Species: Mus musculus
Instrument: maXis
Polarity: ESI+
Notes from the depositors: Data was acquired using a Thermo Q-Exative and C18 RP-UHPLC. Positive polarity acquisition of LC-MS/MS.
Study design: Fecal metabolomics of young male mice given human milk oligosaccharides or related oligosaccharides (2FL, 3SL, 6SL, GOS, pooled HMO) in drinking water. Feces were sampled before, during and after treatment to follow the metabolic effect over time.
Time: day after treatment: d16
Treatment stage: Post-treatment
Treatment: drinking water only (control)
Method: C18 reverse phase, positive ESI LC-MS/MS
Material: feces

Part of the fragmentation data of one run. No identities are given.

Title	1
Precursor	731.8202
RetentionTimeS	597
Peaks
731.8177(100)
117.0898(5)
108.0849(4)
133.0842(4)
157.1220(3)
99.0802(3)
233.1733(3)
115.0739(2)
432.2648(2)
477.3018(2)
424.2695(2)
504.8327(2)
505.3309(2)
177.1113(2)
374.2261(2)
512.3243(2)
449.2639(2)
695.4452(2)
637.4092(2)
447.2820(2)
609.3777(2)
623.3939(2)
391.2253(2)
87.0424(2)
389.2496(2)
425.2608(2)
388.2357(2)
366.2243(2)

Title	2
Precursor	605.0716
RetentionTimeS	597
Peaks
605.0705(100)
433.2742(8)
447.2881(7)
117.0906(5)
505.3275(5)
460.2889(4)
115.0733(4)
344.2103(4)
373.2305(4)
603.3972(4)
490.8028(3)
492.3235(3)
429.2816(3)
175.1297(3)
409.2649(3)
518.3423(3)
603.4506(3)
299.1789(3)
317.1895(3)
389.2451(3)
496.3262(3)
331.2046(3)
431.7721(3)
547.3770(3)
255.1522(3)
371.2422(3)
157.1207(3)
489.8242(3)

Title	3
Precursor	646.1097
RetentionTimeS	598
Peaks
117.0905(100)
389.2478(92)
446.2813(91)
417.2631(77)
347.2006(74)
505.3326(72)
433.2771(70)
175.1312(70)
504.3224(66)
447.2926(65)
395.2416(65)
475.3031(64)
388.2378(62)
563.3774(61)
99.0803(61)
463.2850(57)
475.8041(55)
637.4144(55)
133.0854(54)
409.2630(53)
521.3267(50)
419.2554(49)
313.1957(47)
467.3069(47)
405.2412(47)
561.3550(46)
621.4131(44)
115.0735(42)

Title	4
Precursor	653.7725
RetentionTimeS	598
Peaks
653.7690(100)
117.0901(7)
447.2877(5)
389.2496(5)
505.3306(5)
233.1728(4)
563.3735(4)
175.1309(4)
157.1220(3)
463.2834(3)
108.0841(3)
388.2397(3)
99.0793(3)
621.4142(3)
115.0744(3)
504.3237(3)
391.2296(3)
347.2016(2)
651.4230(2)
564.3762(2)
637.4091(2)
449.2663(2)
333.1851(2)
438.2875(2)
405.2428(2)
448.2930(2)
475.3040(2)
330.1982(2)

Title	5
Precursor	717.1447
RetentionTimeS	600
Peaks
717.1417(100)
233.1727(6)
175.1328(4)
505.3298(4)
405.2440(4)
447.2896(4)
389.2495(4)
117.0910(3)
446.2788(3)
419.2575(3)
115.0742(3)
133.0855(3)
679.4569(2)
380.2404(2)
87.0434(2)
490.3033(2)
541.3477(2)
157.1220(2)
410.2537(2)
651.4182(2)
593.3798(2)
255.1544(2)
89.0585(2)
461.2868(2)
512.3170(2)
512.8164(2)
665.4453(2)
333.1852(2)

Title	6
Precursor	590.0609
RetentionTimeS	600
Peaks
590.0590(100)
505.3286(9)
447.2909(6)
117.0902(5)
389.2480(5)
409.2619(4)
563.3699(4)
487.3206(3)
380.7419(3)
351.2196(3)
429.2812(3)
438.2796(3)
331.2070(3)
467.2939(3)
438.7792(3)
371.2363(3)
380.2368(2)
391.2457(2)
506.3362(2)
445.2754(2)
516.3393(2)
175.1308(2)
332.2064(2)
157.1184(2)
233.1732(2)
390.2471(2)
585.4310(2)

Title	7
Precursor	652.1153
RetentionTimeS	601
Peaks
447.2896(100)
117.0887(92)
446.2802(82)
313.1953(79)
637.4080(78)
389.2479(78)
475.2971(74)
175.1316(74)
380.2415(74)
563.3693(73)
115.0737(71)
505.3300(64)
621.4129(57)
463.2820(56)
579.3684(55)
409.2665(54)
438.2831(54)
359.2174(52)
87.0435(49)
417.2595(49)
157.1231(43)
405.2459(40)
347.2018(38)
446.7795(37)
133.0856(36)
561.3558(36)
331.2072(36)
391.2204(35)

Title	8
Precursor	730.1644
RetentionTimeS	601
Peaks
505.3246(100)
447.2831(93)
117.0898(86)
621.4111(84)
534.3315(67)
389.2452(66)
727.1421(66)
175.1314(64)
563.3708(62)
331.2082(60)
679.4491(53)
726.4695(50)
157.1220(50)
726.8092(49)
438.2836(49)
133.0843(49)
418.2495(46)
476.2943(45)
99.0780(41)
360.2145(39)
371.2358(38)
233.1741(37)
115.0746(37)
448.2888(36)
447.7743(35)
380.7450(34)
476.7877(32)
349.1794(31)

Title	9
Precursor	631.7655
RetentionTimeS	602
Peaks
419.2573(100)
389.2491(64)
453.2881(59)
117.0901(57)
447.2914(57)
395.2446(55)
477.2986(54)
175.1326(53)
409.2637(47)
361.2166(46)
482.3102(45)
433.2720(44)
453.7874(43)
331.2058(40)
505.3308(40)
424.2654(39)
313.1966(38)
535.3412(38)
482.8049(38)
593.3856(38)
380.2433(37)
438.7841(37)
366.2262(33)
205.1438(31)
371.2352(30)
99.0804(30)
186.1227(29)
496.3219(29)

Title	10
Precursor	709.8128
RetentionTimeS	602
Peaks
117.0906(100)
512.3173(94)
454.2773(76)
367.2169(74)
447.2895(67)
461.2829(61)
483.3012(61)
363.1950(59)
157.1214(59)
389.2470(59)
438.2854(59)
537.3224(58)
479.2801(56)
177.1099(55)
425.2565(55)
541.3372(54)
570.3638(53)
421.2373(51)
653.7655(51)
396.2350(49)
133.0860(49)
305.1541(49)
595.3566(48)
115.0742(47)
432.2634(47)
175.1312(47)
313.1972(46)
653.4165(46)

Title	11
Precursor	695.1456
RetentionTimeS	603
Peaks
447.2941(100)
117.0913(84)
432.2698(61)
175.1338(59)
233.1763(58)
435.2556(54)
505.3339(52)
519.3340(52)
403.2503(51)
157.1240(51)
345.2075(48)
115.0748(45)
389.2493(44)
438.2863(44)
419.2610(43)
432.7719(43)
621.4195(42)
177.1123(42)
391.2285(42)
133.0851(41)
371.2425(40)
490.3152(40)
319.1723(39)
519.8319(38)
563.3746(38)
374.2289(38)
461.2907(38)
424.2728(37)

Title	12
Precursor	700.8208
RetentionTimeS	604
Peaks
447.2940(100)
389.2514(98)
563.3762(93)
175.1326(92)
117.0907(90)
377.2138(75)
115.0760(74)
679.4616(73)
505.3361(73)
432.2690(68)
490.3106(63)
467.3111(62)
621.4175(61)
409.2667(55)
87.0435(55)
461.7920(54)
177.1142(52)
468.2994(51)
403.2514(51)
449.2733(50)
609.3835(50)
433.2780(49)
374.2272(48)
313.2010(47)
186.1255(46)
331.2115(46)
133.0869(44)
421.2383(44)

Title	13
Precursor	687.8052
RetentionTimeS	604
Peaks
687.7963(100)
233.1759(6)
117.0909(6)
175.1331(6)
108.0854(6)
447.2962(4)
313.1985(4)
133.0843(3)
551.3417(3)
99.0804(3)
497.3241(3)
405.2441(3)
477.2997(3)
505.3341(3)
115.0766(3)
433.2808(3)
563.3773(3)
446.2850(3)
439.2782(3)
361.2186(3)
255.1564(3)
607.4060(3)
681.4429(3)
419.2591(3)
431.2777(3)
389.2525(3)
157.1229(3)
493.3008(2)

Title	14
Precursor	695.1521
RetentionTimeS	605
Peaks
117.0918(100)
490.3183(98)
461.2979(89)
403.2544(88)
377.2203(81)
432.2735(80)
115.0768(76)
447.2973(75)
389.2561(72)
331.2109(66)
679.4678(61)
435.2633(60)
233.1776(57)
151.0863(56)
621.4224(56)
133.0887(55)
175.1359(55)
409.2718(55)
374.2294(54)
505.3370(54)
548.3575(52)
438.2921(52)
433.2794(49)
371.2457(48)
548.8587(47)
313.2027(46)
577.3792(45)
609.3846(45)

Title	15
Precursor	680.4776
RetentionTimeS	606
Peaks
447.3003(100)
175.1346(91)
117.0919(90)
439.2811(83)
409.2723(80)
233.1768(73)
391.2335(69)
389.2520(67)
388.2467(65)
505.3367(63)
468.2996(62)
115.0765(62)
381.2442(61)
497.3274(57)
449.2785(56)
333.1929(55)
446.2875(53)
313.2025(50)
331.2138(50)
563.3812(49)
453.2983(49)
410.2605(48)
157.1233(47)
375.2356(47)
468.8069(47)
89.0589(45)
380.2498(44)
504.3304(44)

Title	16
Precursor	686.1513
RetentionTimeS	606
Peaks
117.0923(100)
505.3409(60)
391.2355(52)
447.2971(51)
679.4652(50)
389.2578(45)
175.1348(45)
115.0773(44)
439.2786(41)
410.2615(40)
623.4058(35)
563.3809(32)
681.4501(32)
621.4290(30)
468.3039(30)
108.0875(30)
157.1240(30)
331.2127(30)
255.1591(29)
506.3452(28)
433.2795(27)
551.3491(26)
381.7348(26)
438.2903(26)
497.3256(26)
333.1922(26)
607.4077(26)
186.1259(25)

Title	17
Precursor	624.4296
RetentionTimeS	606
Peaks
622.0366(100)
624.4279(26)
540.0118(14)
477.9934(7)
558.0239(5)
455.9915(4)
393.9764(3)
476.0008(3)
541.0142(3)
413.9822(3)
415.9774(2)

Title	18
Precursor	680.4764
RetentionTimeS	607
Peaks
439.2806(100)
117.0916(86)
177.1148(82)
389.2563(77)
468.3022(76)
438.2909(75)
505.3407(75)
115.0759(74)
410.2598(73)
447.2961(70)
449.2759(70)
175.1353(68)
233.1773(67)
313.2010(67)
409.2670(65)
381.2412(64)
621.4193(62)
497.3267(61)
333.1921(61)
375.2395(57)
391.2352(57)
351.2283(57)
507.3219(56)
526.3490(56)
371.2456(55)
563.3818(51)
380.2489(51)
460.3038(50)

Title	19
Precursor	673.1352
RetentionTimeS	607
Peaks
673.1269(100)
389.2536(7)
117.0923(6)
115.0766(5)
157.1238(5)
447.2967(5)
175.1357(5)
108.0868(5)
505.3419(5)
331.2161(4)
233.1767(4)
621.4267(4)
409.2694(3)
449.2788(3)
87.0450(3)
549.3645(3)
433.2813(3)
463.2903(3)
419.2671(3)
507.3200(3)
563.3831(3)
637.4161(3)
475.3088(3)
504.3293(3)
371.2508(3)
417.2722(2)
565.3655(2)
186.1250(2)

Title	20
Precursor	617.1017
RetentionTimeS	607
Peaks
447.2954(100)
505.3394(100)
389.2537(95)
186.1243(81)
233.1789(80)
563.3821(79)
438.2896(76)
433.2797(72)
431.2785(69)
331.2162(69)
375.2374(68)
299.1840(68)
409.2708(64)
489.3223(64)
117.0912(62)
460.3040(54)
489.8243(52)
438.7902(51)
467.8141(51)
402.2630(50)
157.1017(48)
429.2872(48)
467.3117(48)
373.2426(47)
491.3253(43)
380.2487(41)
115.0771(40)
157.1228(38)

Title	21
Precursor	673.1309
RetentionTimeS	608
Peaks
673.1262(100)
117.0914(6)
389.2533(5)
505.3378(5)
447.2981(4)
621.4202(4)
115.0757(4)
108.0857(4)
563.3853(3)
313.2000(3)
99.0820(3)
380.2484(3)
449.2756(3)
475.3094(3)
87.0449(3)
446.2838(3)
175.1350(3)
331.2116(3)
504.3351(3)
579.3737(2)
438.2932(2)
233.1756(2)
133.0883(2)
402.2570(2)
388.2471(2)
637.4170(2)
433.2815(2)
467.3099(2)

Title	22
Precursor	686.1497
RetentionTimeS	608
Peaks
447.2952(100)
117.0913(97)
389.2540(95)
563.3805(84)
505.3366(78)
175.1349(77)
679.4659(75)
468.3008(73)
621.4224(71)
410.2610(54)
371.2417(54)
497.3226(52)
331.2115(51)
409.2672(51)
380.2476(50)
439.2800(49)
449.2786(48)
157.1222(47)
682.4544(46)
391.2322(45)
683.1259(43)
352.2196(41)
682.7876(41)
497.8262(41)
681.4435(41)
177.1157(39)
526.8472(39)
410.7581(38)

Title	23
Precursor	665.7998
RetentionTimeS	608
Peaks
447.2989(100)
409.2701(82)
388.2441(78)
117.0911(74)
505.3395(68)
389.2544(67)
175.1346(64)
417.2671(62)
467.3101(50)
475.3097(50)
115.0778(49)
133.0871(48)
405.2500(46)
395.2529(45)
563.3788(44)
347.2073(43)
233.1794(42)
446.2883(42)
359.2247(42)
313.2033(41)
331.2105(39)
621.4254(37)
186.1236(37)
438.2915(37)
351.2300(37)
475.8166(37)
463.2898(35)
387.2404(34)

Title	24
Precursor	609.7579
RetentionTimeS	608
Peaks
609.7502(100)
117.0919(9)
389.2525(8)
505.3404(8)
447.2965(7)
563.3813(6)
157.1232(5)
186.1244(4)
175.1336(4)
108.0861(4)
467.3171(4)
409.2697(3)
491.3249(3)
496.3350(2)
233.1787(2)
438.2896(2)
313.2026(2)
331.2125(2)
433.2836(2)
409.7697(2)
380.2466(2)
448.2988(2)
445.2849(2)
506.3433(2)
429.2883(2)
487.3257(2)
468.3199(2)
371.2428(2)

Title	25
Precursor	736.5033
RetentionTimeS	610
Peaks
736.5013(100)
117.0920(4)
175.1343(4)
233.1778(4)
115.0767(4)
447.2982(3)
108.0851(3)
133.0860(2)
439.2803(2)
467.3068(2)
491.3206(2)
99.0820(2)
388.2492(2)
177.1159(2)
541.3475(2)
389.2531(2)
497.8229(2)
405.2478(2)
410.2591(2)
695.4563(2)
563.3787(2)
723.4910(2)
157.1242(2)
291.2200(2)
89.0581(2)
137.1088(2)
465.2662(2)
505.3392(2)

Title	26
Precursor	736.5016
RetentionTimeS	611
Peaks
736.4990(100)
447.2935(5)
115.0763(5)
117.0919(4)
175.1333(4)
389.2514(3)
505.3382(3)
410.2585(3)
621.4271(3)
89.0614(3)
108.0849(3)
396.2410(3)
177.1178(3)
99.0807(3)
461.8012(3)
679.4694(3)
133.0861(2)
157.1236(2)
233.1757(2)
512.3232(2)
468.8020(2)
563.3827(2)
409.2658(2)
709.4716(2)
403.2495(2)
425.7690(2)
363.2043(2)
337.7059(2)

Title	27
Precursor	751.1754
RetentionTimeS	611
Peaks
751.1747(100)
505.3322(7)
563.3740(6)
447.2868(6)
117.0919(5)
621.4161(5)
175.1339(4)
738.5116(3)
389.2486(3)
195.1135(3)
525.3544(3)
186.1242(3)
349.1878(3)
672.7856(3)
447.7755(3)
351.2295(3)
639.3943(3)
409.2706(3)
360.2115(3)
650.4277(3)
418.2587(2)
137.1074(2)
380.2465(2)
476.2982(2)
622.4319(2)
327.2048(2)
561.3544(2)
432.2741(2)

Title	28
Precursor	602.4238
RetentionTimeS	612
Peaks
389.2549(100)
447.2960(87)
409.2673(71)
563.3802(68)
380.2484(63)
505.3379(61)
438.2901(56)
467.3126(54)
351.2276(53)
186.1244(46)
117.0923(45)
331.2127(44)
313.2020(43)
371.2418(35)
525.3569(34)
438.7921(33)
496.3306(33)
503.3251(29)
545.3676(29)
380.7477(29)
467.8146(29)
342.2215(29)
409.7711(27)
157.1225(26)
400.2651(25)
322.2044(24)
495.3268(24)
448.3003(24)

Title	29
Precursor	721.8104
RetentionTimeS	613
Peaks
721.8062(100)
115.0735(4)
117.0900(4)
175.1298(3)
388.2304(3)
99.0777(3)
621.4060(3)
381.2283(2)
435.2495(2)
489.8063(2)
108.0846(2)
233.1713(2)
419.2564(2)
377.2081(2)
417.2528(2)
447.2869(2)
519.3219(2)
157.1185(2)
563.3639(2)
595.3598(2)
433.2728(2)
403.2362(2)
491.3079(2)
651.4156(2)
439.7723(2)
409.2603(2)
361.2155(2)
374.2213(2)

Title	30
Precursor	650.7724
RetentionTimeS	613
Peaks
447.2820(100)
389.2458(90)
419.2543(81)
395.2453(69)
424.2643(68)
438.2810(57)
563.3660(55)
361.2131(54)
482.3069(54)
453.2867(53)
117.0885(53)
380.2392(53)
424.7645(50)
477.2962(48)
505.3275(48)
460.7905(46)
366.2219(46)
467.3020(46)
438.7775(45)
593.3748(45)
540.3448(45)
175.1307(44)
409.2602(42)
331.2038(41)
511.3230(41)
313.1940(40)
496.3220(38)
233.1711(36)
